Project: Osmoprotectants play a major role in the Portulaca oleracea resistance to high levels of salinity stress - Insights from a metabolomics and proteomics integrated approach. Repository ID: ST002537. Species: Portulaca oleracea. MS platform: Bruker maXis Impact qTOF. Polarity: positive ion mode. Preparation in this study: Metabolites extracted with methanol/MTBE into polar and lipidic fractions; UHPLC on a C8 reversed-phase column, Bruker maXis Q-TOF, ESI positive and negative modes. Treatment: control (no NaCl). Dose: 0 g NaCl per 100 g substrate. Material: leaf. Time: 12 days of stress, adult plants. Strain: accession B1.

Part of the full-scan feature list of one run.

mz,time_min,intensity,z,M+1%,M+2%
164.0,17.07,2.3e4,1,12,13
187.0,17.07,2.1e4,1,14,16
141.0,17.07,1.4e4,-,-,-
309.9,17.07,1.2e4,1,18,-
140.0,17.07,1.1e4,-,-,-
115.0,17.07,1.0e4,-,-,-
119.0,17.07,8.9e3,-,-,-
311.9,17.07,7.9e3,-,-,-
291.9,17.07,7.8e3,-,-,-
105.0,17.07,6.4e3,-,-,-
293.9,17.07,6.2e3,-,-,-
120.0,17.07,5.8e3,-,-,-
250.9,17.07,5.6e3,-,-,-
268.9,17.07,5.0e3,-,-,-
332.9,17.07,4.4e3,-,-,-
286.9,17.07,3.8e3,-,-,-
252.9,17.07,3.8e3,-,-,-
270.9,17.07,3.4e3,-,-,-
313.9,17.07,3.0e3,-,-,-
281.9,17.07,3.0e3,-,-,-
88.0,17.08,2.3e5,-,-,-
106.0,17.08,4.8e4,-,-,-
111.0,17.08,4.6e4,-,-,-
116.0,17.08,4.0e4,1,15,-
79.0,17.08,3.2e4,-,-,-
118.0,17.08,1.7e4,-,-,-
141.0,17.08,1.2e4,-,-,-
96.5,17.08,9.0e3,-,-,-
84.0,17.08,5.9e3,-,-,-
120.0,17.08,5.6e3,-,-,-
117.5,17.08,5.0e3,-,-,-
106.5,17.08,3.4e3,-,-,-
94.0,17.08,3.4e3,-,-,-
160.0,17.08,3.2e3,-,-,-
202.0,17.08,3.1e3,-,-,-
112.5,17.08,3.1e3,-,-,-
306.9,17.08,3.1e3,-,-,-
99.5,17.08,2.7e5,-,-,-
108.5,17.08,1.6e5,-,-,-
100.5,17.08,9.6e4,1,14,3
98.0,17.08,9.3e4,1,2,17
89.0,17.08,8.8e4,-,-,-
109.5,17.08,6.0e4,1,16,7
117.0,17.08,2.2e4,-,-,-
107.0,17.08,1.8e4,-,-,-
139.0,17.08,1.8e4,-,-,-
134.0,17.08,1.8e4,-,-,-
112.0,17.08,1.8e4,-,-,-
90.5,17.08,1.5e4,-,-,-
90.0,17.08,1.3e4,-,-,-
115.0,17.08,1.3e4,-,-,-
99.0,17.08,1.2e4,-,-,-
109.0,17.08,1.1e4,-,-,-
80.0,17.08,1.1e4,-,-,-
88.5,17.08,1.1e4,-,-,-
97.5,17.08,1.1e4,-,-,-
93.0,17.08,8.2e3,-,-,-
149.0,17.08,7.7e3,-,-,-
136.0,17.08,7.0e3,-,-,-
89.5,17.08,6.4e3,-,-,-
148.0,17.08,6.4e3,-,-,-
91.5,17.08,6.2e3,-,-,-
110.0,17.08,6.1e3,-,-,-
143.0,17.08,5.9e3,-,-,-
171.0,17.08,5.3e3,-,-,-
125.0,17.08,4.6e3,-,-,-
76.0,17.08,3.8e3,-,-,-
85.0,17.08,3.6e3,-,-,-
161.0,17.08,3.5e3,-,-,-
172.0,17.08,3.4e3,-,-,-
151.0,17.08,3.2e3,-,-,-
92.9,17.08,3.1e3,-,-,-
107.5,17.08,3.0e3,-,-,-
86.5,17.09,1.2e4,-,-,-
96.5,17.09,1.2e4,-,-,-
96.0,17.09,8.7e3,-,-,-
87.5,17.09,8.1e3,-,-,-
140.0,17.09,8.1e3,-,-,-
127.0,17.09,6.5e3,-,-,-
85.0,17.09,5.6e3,-,-,-
108.0,17.09,4.1e3,-,-,-
154.0,17.09,3.5e3,-,-,-
113.0,17.09,3.5e3,-,-,-
85.0,17.09,3.2e3,-,-,-
104.0,17.09,3.1e3,-,-,-
201.0,17.10,1.0e4,-,-,-
105.0,17.10,9.7e3,-,-,-
183.0,17.10,9.2e3,-,-,-
155.0,17.10,9.1e3,-,-,-
101.0,17.10,7.6e3,-,-,-
95.5,17.10,6.6e3,-,-,-
156.0,17.10,4.2e3,-,-,-
126.0,17.10,3.9e3,-,-,-
173.0,17.11,5.9e3,-,-,-
202.0,17.11,3.3e3,-,-,-
141.0,17.11,1.2e4,-,-,-
218.0,17.11,3.3e3,-,-,-
183.0,17.12,5.2e3,-,-,-
173.0,17.12,5.3e3,-,-,-
87.5,17.13,8.1e3,-,-,-
142.0,17.13,2.9e4,-,-,-
159.0,17.14,9.9e3,-,-,-
107.5,17.15,3.9e3,-,-,-
220.0,17.15,3.8e3,-,-,-
87.0,17.15,1.3e5,-,-,-
132.0,17.15,1.4e4,-,-,-
131.0,17.15,3.1e3,-,-,-
114.0,17.16,2.2e4,-,-,-
96.5,17.17,4.5e3,-,-,-
95.0,17.18,4.8e3,-,-,-
129.0,17.18,3.8e3,-,-,-
159.0,17.19,1.1e4,-,-,-
86.0,17.19,7.9e3,-,-,-
96.0,17.20,5.7e4,-,-,-
78.0,17.21,1.3e4,-,-,-
276.9,17.21,3.2e3,-,-,-
177.0,17.22,1.2e4,-,-,-
218.0,17.22,1.0e4,-,-,-
98.5,17.22,4.3e4,-,-,-
305.9,17.22,4.1e3,-,-,-
264.9,17.22,3.6e3,-,-,-
142.0,17.23,3.4e4,-,-,-
160.0,17.23,2.3e4,-,-,-
295.9,17.23,3.2e3,-,-,-
107.0,17.24,8.2e3,-,-,-
90.9,17.24,4.8e3,-,-,-
159.0,17.25,1.2e4,-,-,-
172.0,17.25,3.2e3,-,-,-
173.0,17.27,5.1e3,-,-,-
131.9,17.27,1.0e4,-,-,-
133.9,17.27,4.8e3,-,-,-
149.9,17.28,6.3e3,-,-,-
131.0,17.31,4.2e3,-,-,-
172.0,17.31,3.4e3,-,-,-
98.0,17.32,4.6e3,-,-,-
186.0,17.33,1.7e4,-,-,-
219.0,17.33,5.5e3,-,-,-
259.9,17.33,3.4e3,-,-,-
177.0,17.34,9.6e3,-,-,-
135.9,17.34,4.0e3,-,-,-
178.0,17.35,4.1e3,-,-,-
204.0,17.36,3.2e3,-,-,-
201.0,17.36,7.9e3,-,-,-
218.0,17.37,1.1e4,-,-,-
159.0,17.37,1.1e4,-,-,-
205.0,17.38,6.4e3,-,-,-
203.0,17.38,1.6e4,-,-,-
84.1,17.40,8.5e3,-,-,-
236.0,17.40,8.1e3,-,-,-
220.0,17.42,6.7e3,-,-,-
172.0,17.43,3.1e3,-,-,-
238.0,17.43,6.1e3,-,-,-
204.0,17.49,3.6e3,-,-,-
218.0,17.56,9.8e3,-,-,-
201.0,17.57,6.1e3,-,-,-
131.0,17.59,3.5e3,-,-,-
201.0,17.61,5.7e3,-,-,-
132.0,17.72,6.2e3,-,-,-
